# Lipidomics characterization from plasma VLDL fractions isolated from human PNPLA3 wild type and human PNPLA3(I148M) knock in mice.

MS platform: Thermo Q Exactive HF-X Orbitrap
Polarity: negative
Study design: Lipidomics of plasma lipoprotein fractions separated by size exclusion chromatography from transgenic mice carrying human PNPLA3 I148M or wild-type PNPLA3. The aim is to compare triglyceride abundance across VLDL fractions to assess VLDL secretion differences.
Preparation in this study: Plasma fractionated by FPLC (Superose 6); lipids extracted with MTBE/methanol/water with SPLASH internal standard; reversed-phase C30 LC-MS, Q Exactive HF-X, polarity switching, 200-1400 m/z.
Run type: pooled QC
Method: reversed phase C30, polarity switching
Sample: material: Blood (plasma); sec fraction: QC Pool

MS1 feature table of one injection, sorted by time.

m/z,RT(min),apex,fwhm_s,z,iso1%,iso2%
212.911,21.59,2.6e5,8,-,-,-
793.630,21.59,1.7e5,24,-,-,-
317.097,21.59,1.6e5,70,-,-,-
540.835,21.59,1.3e5,15,-,-,-
1366.979,21.59,1.3e5,10,-,-,-
727.650,21.59,1.2e5,10,-,-,-
367.907,21.59,1.2e5,18,-,-,-
558.502,21.59,1.1e5,23,-,-,-
484.955,21.60,2.2e5,69,-,-,-
248.949,21.62,3.2e5,11,-,-,-
374.907,21.62,1.7e5,23,-,-,-
264.934,21.62,1.5e5,13,-,-,-
341.158,21.62,1.4e5,15,-,-,-
530.935,21.62,1.2e5,6,-,-,-
1966.937,21.62,1.1e5,8,-,-,-
383.354,21.62,1.1e5,9,-,-,-
1667.965,21.62,9.7e4,11,-,-,-
224.872,21.63,2.6e5,16,-,-,-
490.859,21.63,1.4e5,31,-,-,-
202.918,21.63,1.3e5,5,-,-,-
472.912,21.63,1.2e5,16,-,-,-
250.981,21.63,1.1e5,10,-,-,-
681.670,21.63,1.1e5,15,-,-,-
300.082,21.65,1.6e5,6,-,-,-
250.160,21.65,1.5e5,8,-,-,-
247.795,21.65,1.3e5,4,-,-,-
915.951,21.65,1.2e5,21,-,-,-
683.648,21.65,9.6e4,10,-,-,-
605.589,21.65,9.4e4,9,-,-,-
365.136,21.66,1.1e5,11,-,-,-
515.457,21.66,1.1e5,20,-,-,-
458.895,21.68,2.1e5,112,-,-,-
249.014,21.68,1.9e5,8,-,-,-
345.264,21.68,1.3e5,14,-,-,-
227.028,21.68,1.2e5,17,-,-,-
401.326,21.68,1.1e5,6,-,-,-
498.443,21.68,8.5e4,11,-,-,-
556.872,21.69,1.7e5,82,-,-,-
375.164,21.69,1.5e5,8,-,-,-
285.968,21.69,1.5e5,10,-,-,-
426.985,21.69,1.4e5,8,-,-,-
1366.977,21.70,1.8e5,15,-,-,-
553.483,21.70,1.8e5,105,-,-,-
280.967,21.70,1.3e5,10,-,-,-
400.109,21.70,1.1e5,8,-,-,-
292.090,21.72,1.7e5,24,-,-,-
315.082,21.72,1.4e5,10,-,-,-
301.077,21.72,1.2e5,10,-,-,-
215.165,21.72,1.1e5,9,-,-,-
344.091,21.73,1.2e5,17,-,-,-
694.684,21.73,1.2e5,10,-,-,-
1007.900,21.73,1.0e5,7,-,-,-
837.818,21.75,1.6e5,29,-,-,-
249.174,21.75,1.4e5,4,-,-,-
315.104,21.75,1.3e5,12,-,-,-
530.470,21.75,1.1e5,4,-,-,-
508.868,21.75,1.1e5,7,-,-,-
430.974,21.75,8.6e4,10,-,-,-
249.213,21.76,2.4e5,15,-,-,-
599.551,21.76,2.1e5,96,-,-,-
763.606,21.76,2.0e5,51,-,-,-
232.932,21.76,1.7e5,19,-,-,-
492.857,21.76,1.6e5,96,-,-,-
929.965,21.76,1.5e5,6,-,-,-
262.990,21.76,1.5e5,12,-,-,-
865.850,21.76,1.3e5,11,-,-,-
670.630,21.76,1.0e5,38,-,-,-
485.163,21.76,9.4e4,8,-,-,-
798.608,21.78,1.8e5,37,-,-,-
514.922,21.78,1.6e5,99,-,-,-
286.027,21.78,1.4e5,13,-,-,-
494.853,21.78,1.2e5,44,-,-,-
1070.946,21.79,1.4e5,18,-,-,-
877.860,21.79,1.1e5,7,-,-,-
511.437,21.79,1.1e5,5,-,-,-
757.649,21.79,1.0e5,9,-,-,-
243.061,21.79,9.7e4,18,-,-,-
719.651,21.81,1.6e5,41,-,-,-
300.976,21.81,1.5e5,32,-,-,-
247.980,21.81,1.4e5,15,-,-,-
1155.042,21.81,1.1e5,7,-,-,-
249.220,21.82,2.3e5,56,-,-,-
456.898,21.82,1.4e5,16,-,-,-
470.914,21.82,1.4e5,21,-,-,-
720.591,21.82,1.0e5,5,-,-,-
201.149,21.82,1.0e5,9,-,-,-
905.893,21.83,1.1e5,10,-,-,-
655.614,21.83,1.1e5,22,-,-,-
460.892,21.83,1.1e5,15,-,-,-
771.965,21.83,8.6e4,5,-,-,-
466.945,21.85,1.7e5,36,-,-,-
794.769,21.85,1.6e5,16,-,-,-
584.841,21.85,1.5e5,10,-,-,-
444.974,21.85,1.1e5,6,-,-,-
571.519,21.86,1.3e5,39,-,-,-
542.856,21.86,1.2e5,23,-,-,-
230.042,21.86,1.1e5,10,-,-,-
394.976,21.86,8.9e4,6,-,-,-
426.985,21.88,1.5e5,5,-,-,-
250.981,21.89,1.4e5,3,-,-,-
670.631,21.89,1.2e5,7,-,-,-
486.952,21.89,1.2e5,33,-,-,-
249.174,21.89,1.1e5,6,-,-,-
714.625,21.91,1.7e5,10,-,-,-
804.828,21.91,1.5e5,18,-,-,-
948.943,21.91,1.5e5,12,-,-,-
426.951,21.91,1.4e5,38,-,-,-
1012.876,21.91,1.1e5,14,-,-,-
572.888,21.91,9.7e4,7,-,-,-
501.442,21.92,2.8e5,15,-,-,-
1466.972,21.92,2.6e5,14,-,-,-
781.756,21.92,2.4e5,15,-,-,-
497.421,21.92,2.0e5,96,-,-,-
255.110,21.92,1.2e5,17,-,-,-
497.440,21.94,2.6e5,131,1,40,-
236.106,21.94,2.2e5,12,-,-,-
744.599,21.94,1.8e5,12,-,-,-
375.165,21.94,1.6e5,6,-,-,-
426.404,21.94,1.5e5,10,-,-,-
489.930,21.94,1.4e5,10,-,-,-
400.109,21.94,1.4e5,23,-,-,-
285.967,21.95,2.5e5,14,-,-,-
666.652,21.95,2.1e5,28,-,-,-
975.969,21.95,2.0e5,5,-,-,-
414.125,21.95,2.0e5,39,-,-,-
315.082,21.95,1.7e5,10,-,-,-
247.980,21.95,1.6e5,10,-,-,-
469.427,21.95,1.6e5,43,-,-,-
231.110,21.95,1.6e5,40,-,-,-
609.610,21.95,1.5e5,16,-,-,-
787.830,21.95,1.4e5,17,-,-,-
944.986,21.95,1.2e5,9,-,-,-
739.715,21.95,1.1e5,10,-,-,-
330.112,21.97,3.5e5,7,-,-,-
609.564,21.97,3.3e5,20,-,-,-
482.467,21.97,2.8e5,16,-,-,-
204.970,21.97,2.7e5,9,-,-,-
290.119,21.97,2.7e5,16,-,-,-
212.988,21.97,2.6e5,6,-,-,-
384.084,21.97,2.3e5,12,-,-,-
280.967,21.97,2.1e5,8,-,-,-
638.621,21.97,2.1e5,44,-,-,-
357.078,21.97,2.0e5,7,-,-,-
317.097,21.97,2.0e5,4,-,-,-
253.089,21.97,1.9e5,6,-,-,-
848.854,21.97,1.5e5,21,-,-,-
681.670,21.97,1.4e5,16,-,-,-
818.844,21.97,1.4e5,25,-,-,-
343.926,21.97,1.4e5,7,-,-,-
278.111,21.97,1.3e5,10,-,-,-
257.126,21.97,1.3e5,29,-,-,-
548.883,21.97,1.3e5,29,-,-,-
581.578,21.97,1.3e5,10,-,-,-
414.985,21.97,1.3e5,7,-,-,-
375.152,21.97,1.3e5,6,-,-,-
304.127,21.97,1.2e5,10,-,-,-
346.998,21.98,3.0e5,7,-,-,-
399.960,21.98,2.7e5,7,-,-,-
344.091,21.98,2.4e5,10,-,-,-
715.614,21.98,2.4e5,16,-,-,-
467.948,21.98,2.1e5,16,-,-,-
294.952,21.98,2.0e5,8,-,-,-
367.907,21.98,1.9e5,16,-,-,-
384.950,21.98,1.8e5,18,-,-,-
286.027,21.98,1.8e5,7,-,-,-
874.907,21.98,1.8e5,16,-,-,-
446.907,21.98,1.8e5,15,-,-,-
218.078,21.98,1.8e5,38,-,-,-
610.590,21.98,1.7e5,13,-,-,-
832.859,21.98,1.6e5,9,-,-,-
623.627,21.98,1.6e5,24,-,-,-
538.960,21.98,1.6e5,6,-,-,-
562.943,21.98,1.5e5,6,-,-,-
421.943,21.98,1.5e5,5,-,-,-
385.135,21.98,1.5e5,7,-,-,-
365.135,21.98,1.4e5,7,-,-,-
286.116,21.98,1.2e5,19,-,-,-
356.983,21.98,1.2e5,8,-,-,-
383.354,21.98,1.2e5,23,-,-,-
287.070,21.99,2.3e5,11,-,-,-
656.887,21.99,2.0e5,62,-,-,-
333.939,21.99,1.9e5,7,-,-,-
386.130,21.99,1.8e5,16,-,-,-
315.104,21.99,1.6e5,8,-,-,-
738.584,21.99,1.5e5,7,-,-,-
314.953,21.99,1.5e5,4,-,-,-
748.621,21.99,1.3e5,16,-,-,-
273.121,21.99,1.3e5,18,-,-,-
357.229,21.99,1.1e5,6,-,-,-
308.996,21.99,1.1e5,7,-,-,-
1965.936,22.01,2.4e5,14,-,-,-
264.934,22.01,1.9e5,10,-,-,-
694.683,22.01,1.8e5,14,-,-,-
314.109,22.01,1.8e5,11,-,-,-
801.845,22.01,1.7e5,6,-,-,-
522.912,22.01,1.7e5,36,-,-,-
294.180,22.01,1.6e5,38,-,-,-
412.389,22.01,1.6e5,13,-,-,-
875.881,22.01,1.5e5,16,-,-,-
201.113,22.01,1.5e5,15,-,-,-
